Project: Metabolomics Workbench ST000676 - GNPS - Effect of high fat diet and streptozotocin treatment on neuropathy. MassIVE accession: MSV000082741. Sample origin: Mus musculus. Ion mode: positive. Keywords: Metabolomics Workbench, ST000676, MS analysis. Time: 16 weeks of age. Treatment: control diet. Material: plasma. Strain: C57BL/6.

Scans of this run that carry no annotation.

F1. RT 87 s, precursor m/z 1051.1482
{[483.248, 3] [497.353, 4] [518.329, 5] [518.356, 4] [520.340, 11] [524.265, 4] [526.345, 3] [542.310, 21] [543.313, 3] [546.355, 3] [548.274, 4] [549.272, 4] [550.338, 3] [558.302, 4] [559.315, 6] [566.333, 4] [1016.667, 6] [1037.641, 9] [1037.694, 8] [1038.642, 4] [1038.696, 5] [1039.634, 9] [1039.709, 3] [1040.661, 6] [1040.729, 7] [1041.690, 5] [1047.792, 6] [1051.161, 100]}

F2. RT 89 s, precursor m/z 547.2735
{[86.098, 2] [104.107, 12] [105.111, 3] [125.000, 4] [184.073, 100] [185.076, 27] [529.349, 38] [545.619, 4]}

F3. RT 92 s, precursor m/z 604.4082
{[184.073, 10] [528.345, 5] [546.355, 100] [604.406, 18]}

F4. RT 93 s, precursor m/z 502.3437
{[104.107, 3] [119.087, 1] [131.008, 1] [133.088, 1] [157.098, 1] [161.019, 2] [165.088, 1] [203.178, 1] [216.066, 1] [247.203, 1] [287.236, 1] [291.228, 1] [313.273, 3] [319.280, 1] [330.277, 1] [330.292, 1] [335.261, 1] [359.207, 3] [361.274, 14] [399.248, 3] [441.239, 1] [443.277, 27] [484.288, 6] [485.300, 2] [485.351, 8] [496.344, 1] [502.348, 100]}

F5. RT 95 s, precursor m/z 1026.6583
{[104.108, 1] [459.248, 4] [496.339, 7] [497.345, 2] [518.321, 34] [519.323, 5] [520.336, 2] [523.363, 2] [534.306, 2] [544.337, 8] [991.682, 5] [992.657, 1] [1013.658, 56] [1014.615, 3] [1014.664, 10] [1026.659, 100]}

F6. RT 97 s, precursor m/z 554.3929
{[104.107, 3] [184.073, 14] [478.329, 9] [496.340, 100] [554.394, 14]}

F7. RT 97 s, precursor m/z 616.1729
{[104.107, 1] [453.171, 1] [459.244, 2] [475.213, 1] [475.236, 1] [496.346, 1] [498.135, 1] [513.195, 3] [518.322, 9] [534.295, 10] [556.271, 1] [557.162, 9] [557.280, 1] [614.205, 1] [616.176, 100]}

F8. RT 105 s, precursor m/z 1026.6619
{[104.109, 3] [184.072, 1] [459.242, 1] [485.265, 2] [492.338, 8] [493.345, 7] [494.342, 3] [494.365, 2] [496.334, 3] [497.342, 1] [510.363, 1] [518.319, 13] [519.325, 6] [522.354, 27] [523.356, 25] [524.365, 3] [524.384, 1] [544.336, 24] [545.316, 1] [545.350, 4] [546.331, 1] [560.303, 7] [573.383, 1] [966.515, 1] [1006.486, 2] [1013.653, 7] [1013.689, 2] [1026.654, 100]}

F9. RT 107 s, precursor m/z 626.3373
{[104.107, 3] [463.220, 26] [485.263, 38] [544.338, 100] [566.323, 14] [568.325, 2] [568.348, 3] [626.338, 99]}

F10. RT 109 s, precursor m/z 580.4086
{[104.108, 3] [184.074, 12] [504.346, 9] [522.355, 100] [580.408, 14]}

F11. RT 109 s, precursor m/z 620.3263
{[104.108, 2] [162.945, 1] [184.073, 5] [321.208, 2] [445.203, 2] [457.204, 3] [501.232, 2] [504.276, 6] [544.345, 1] [560.299, 13] [618.325, 1] [620.323, 100]}

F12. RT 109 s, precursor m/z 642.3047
{[104.108, 3] [203.006, 1] [244.952, 1] [262.080, 2] [304.031, 3] [459.308, 6] [479.187, 3] [479.206, 2] [485.265, 12] [501.250, 5] [504.335, 2] [522.354, 4] [524.347, 3] [539.208, 14] [544.337, 27] [560.312, 40] [580.263, 1] [582.285, 6] [582.310, 2] [583.299, 10] [601.136, 1] [625.457, 2] [642.310, 100]}

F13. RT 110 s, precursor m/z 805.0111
{[485.262, 19] [486.263, 2] [544.337, 100] [545.343, 11] [805.010, 27]}

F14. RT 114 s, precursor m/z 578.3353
{[88.113, 20] [104.109, 1] [119.087, 1] [184.072, 1] [229.005, 2] [279.155, 1] [282.285, 1] [298.270, 2] [300.293, 1] [301.146, 1] [393.094, 1] [435.170, 9] [449.153, 2] [457.207, 4] [491.214, 1] [491.238, 2] [502.322, 1] [518.259, 5] [518.317, 1] [520.340, 12] [545.351, 1] [561.278, 2] [578.335, 100]}

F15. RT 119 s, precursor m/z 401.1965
{[59.065, 2] [83.084, 1] [88.116, 1] [123.122, 1] [131.096, 1] [169.104, 2] [171.118, 1] [197.136, 1] [235.149, 1] [240.229, 1] [281.226, 2] [309.226, 5] [319.195, 13] [337.210, 1] [341.080, 1] [341.099, 2] [341.186, 9] [359.180, 4] [366.225, 2] [383.325, 2] [401.197, 100]}

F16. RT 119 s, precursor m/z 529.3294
{[104.106, 8] [162.948, 2] [316.958, 3] [327.279, 3] [328.199, 3] [328.218, 3] [329.204, 11] [330.208, 9] [409.177, 4] [433.206, 5] [445.209, 6] [470.307, 2] [473.128, 97] [492.279, 4] [492.345, 11] [494.327, 4] [499.795, 5] [512.392, 3] [529.333, 100]}

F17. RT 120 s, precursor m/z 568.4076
{[104.108, 2] [184.074, 11] [492.347, 7] [510.356, 100] [568.408, 15]}

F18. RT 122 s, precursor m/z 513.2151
{[104.108, 4] [105.110, 2] [184.073, 9] [185.078, 6] [186.078, 9] [187.081, 3] [457.154, 100] [495.356, 11] [513.215, 41]}

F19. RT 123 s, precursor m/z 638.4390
{[86.099, 1] [104.104, 1] [184.073, 20] [185.085, 1] [491.187, 1] [491.220, 1] [492.288, 1] [510.353, 7] [511.275, 1] [532.344, 3] [548.332, 2] [578.287, 2] [580.339, 1] [580.369, 4] [616.160, 1] [621.333, 1] [638.435, 100]}

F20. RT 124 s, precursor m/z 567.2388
{[59.062, 12] [433.167, 1] [507.185, 2] [507.239, 4] [508.242, 2] [509.373, 7] [523.199, 2] [525.236, 1] [526.246, 14] [526.274, 4] [549.437, 2] [565.437, 1] [567.240, 100]}

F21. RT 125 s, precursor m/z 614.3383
{[89.060, 10] [104.105, 3] [133.086, 18] [177.111, 15] [221.138, 6] [265.162, 4] [271.262, 4] [309.192, 5] [315.287, 3] [327.202, 4] [327.289, 4] [415.256, 64] [415.297, 2] [451.221, 17] [473.270, 29] [496.150, 3] [509.409, 3] [532.335, 100] [554.318, 7] [555.168, 13] [597.455, 34] [614.343, 79]}

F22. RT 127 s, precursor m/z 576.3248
{[88.113, 18] [119.085, 8] [133.064, 2] [235.147, 1] [263.128, 3] [307.117, 1] [397.201, 3] [411.181, 2] [433.153, 1] [531.272, 22] [574.483, 1] [576.325, 100]}

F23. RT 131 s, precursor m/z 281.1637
{[121.028, 3] [122.033, 3] [123.032, 4] [149.022, 52] [150.025, 81] [151.028, 100] [205.086, 4] [206.089, 9] [207.091, 16]}

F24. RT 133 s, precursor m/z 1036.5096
{[119.085, 3] [307.121, 2] [397.198, 5] [411.179, 3] [489.213, 2] [531.273, 100] [547.267, 5] [548.300, 58] [1036.511, 62]}

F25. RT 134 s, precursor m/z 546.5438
{[86.097, 2] [146.981, 23] [341.305, 35] [363.289, 2] [487.279, 100] [544.616, 3]}

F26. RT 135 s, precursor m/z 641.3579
{[111.092, 38] [153.140, 2] [184.077, 1] [285.155, 1] [301.212, 1] [363.068, 1] [363.292, 4] [378.267, 2] [435.176, 1] [531.251, 1] [531.277, 1] [546.354, 3] [547.266, 1] [547.364, 5] [581.237, 2] [581.321, 4] [581.416, 2] [581.442, 5] [581.488, 1] [583.273, 2] [600.396, 5] [624.312, 1] [641.361, 100]}

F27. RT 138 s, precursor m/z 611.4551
{[184.073, 7] [295.195, 84] [313.202, 3] [355.219, 9] [524.371, 51] [551.430, 100] [611.448, 35]}

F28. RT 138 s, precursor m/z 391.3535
{[59.063, 12] [121.030, 2] [149.023, 100] [167.032, 16] [261.151, 3] [279.158, 7] [310.170, 3] [391.350, 30]}

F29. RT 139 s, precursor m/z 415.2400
{[119.085, 12] [295.195, 100] [296.196, 3] [313.203, 5] [355.216, 32]}

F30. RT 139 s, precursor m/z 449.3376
{[59.062, 35] [81.068, 2] [346.302, 7] [346.320, 2] [355.287, 49] [366.190, 5] [391.363, 9] [413.339, 7] [432.298, 7] [449.333, 100]}

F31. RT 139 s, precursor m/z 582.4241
{[104.108, 2] [184.073, 11] [506.360, 8] [524.371, 100] [582.423, 15]}

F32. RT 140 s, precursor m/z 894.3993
{[521.136, 2] [524.367, 2] [546.341, 3] [594.166, 5] [616.179, 11] [638.154, 65] [656.169, 8] [894.398, 100]}

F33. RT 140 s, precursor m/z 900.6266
{[487.281, 4] [541.232, 2] [546.352, 100] [644.323, 24] [737.440, 3] [737.461, 2] [840.535, 55] [900.635, 7]}

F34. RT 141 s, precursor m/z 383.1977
{[57.072, 1] [81.074, 1] [83.052, 3] [104.994, 1] [107.053, 1] [119.085, 4] [135.021, 1] [145.102, 1] [147.081, 2] [147.118, 2] [157.102, 1] [159.020, 1] [161.129, 1] [195.040, 1] [211.052, 2] [215.079, 1] [223.060, 1] [243.182, 1] [267.113, 1] [271.209, 1] [283.154, 1] [285.261, 1] [301.141, 20] [301.212, 7] [323.177, 1] [327.128, 1] [383.199, 100]}

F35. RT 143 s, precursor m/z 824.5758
{[465.237, 13] [487.280, 11] [546.354, 80] [568.336, 6] [824.576, 100]}

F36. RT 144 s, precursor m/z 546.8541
{[104.108, 15] [105.111, 2] [146.981, 8] [341.305, 8] [342.311, 7] [487.280, 99] [488.285, 100]}

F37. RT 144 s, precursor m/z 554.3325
{[104.106, 13] [104.114, 3] [147.021, 4] [175.017, 3] [184.073, 15] [186.076, 4] [203.004, 8] [262.078, 4] [321.019, 3] [321.034, 8] [377.085, 26] [377.114, 9] [384.181, 4] [433.147, 7] [433.170, 3] [487.278, 38] [488.296, 6] [496.344, 50] [496.381, 8] [503.261, 8] [504.276, 5] [537.173, 5] [537.188, 31] [537.219, 12] [546.348, 59] [546.371, 23] [547.351, 4] [554.333, 100]}

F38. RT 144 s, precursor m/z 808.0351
{[487.279, 16] [546.354, 100] [547.354, 13] [808.036, 27]}

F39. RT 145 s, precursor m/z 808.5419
{[104.109, 2] [487.278, 20] [488.283, 7] [546.354, 100] [547.357, 52] [548.366, 3] [808.535, 47]}

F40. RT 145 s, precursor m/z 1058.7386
{[524.370, 25] [525.377, 4] [546.356, 12] [1047.735, 100] [1048.737, 19]}

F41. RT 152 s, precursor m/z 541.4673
{[89.060, 16] [133.087, 40] [134.089, 11] [177.112, 18] [178.111, 6] [221.141, 7] [239.149, 5] [284.182, 5] [327.204, 93] [328.204, 100] [437.191, 11] [437.215, 5] [479.210, 5] [481.195, 8] [506.423, 4] [524.424, 63]}

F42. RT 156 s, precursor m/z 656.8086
{[337.023, 2] [393.087, 2] [394.088, 2] [525.184, 5] [526.182, 4] [527.185, 8] [528.192, 3] [581.238, 28] [582.249, 11] [583.254, 37] [584.250, 13] [616.183, 10] [637.305, 79] [638.314, 8] [639.315, 100] [640.314, 57] [648.297, 3] [654.334, 12] [656.810, 28]}

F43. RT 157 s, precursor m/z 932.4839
{[279.159, 2] [581.241, 8] [637.306, 100] [654.334, 64] [932.486, 18]}

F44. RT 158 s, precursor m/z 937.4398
{[301.141, 39] [583.387, 2] [637.304, 3] [659.288, 92] [937.442, 100]}

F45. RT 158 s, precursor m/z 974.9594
{[581.243, 10] [637.306, 100] [638.312, 19] [639.310, 4] [654.330, 24] [655.336, 5] [659.287, 75] [660.292, 11] [966.448, 4] [966.948, 2] [974.963, 91]}

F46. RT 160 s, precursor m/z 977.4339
{[659.288, 100] [660.292, 16] [977.436, 100]}

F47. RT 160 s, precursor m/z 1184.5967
{[119.085, 2] [397.202, 5] [411.182, 3] [531.274, 100] [548.302, 14] [637.306, 7] [654.336, 3] [1184.602, 48]}

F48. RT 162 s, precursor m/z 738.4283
{[101.108, 1] [102.091, 3] [102.128, 19] [525.182, 1] [581.239, 11] [637.302, 28] [659.277, 1] [738.417, 100]}

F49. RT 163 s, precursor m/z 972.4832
{[581.241, 12] [582.245, 2] [637.305, 100] [638.309, 20] [654.331, 42] [655.335, 6] [972.480, 33]}

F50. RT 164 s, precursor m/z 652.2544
{[184.072, 24] [570.222, 2] [635.290, 100] [652.245, 4]}

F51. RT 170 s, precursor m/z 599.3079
{[59.064, 2] [69.046, 14] [107.070, 3] [119.086, 14] [133.065, 4] [235.151, 2] [237.162, 2] [263.127, 5] [301.140, 4] [303.284, 2] [303.301, 2] [304.295, 4] [307.118, 2] [320.312, 4] [321.235, 2] [321.321, 5] [372.229, 2] [397.199, 9] [411.180, 4] [445.169, 2] [531.273, 83] [537.219, 3] [539.190, 2] [582.358, 2] [582.463, 4] [599.313, 100]}
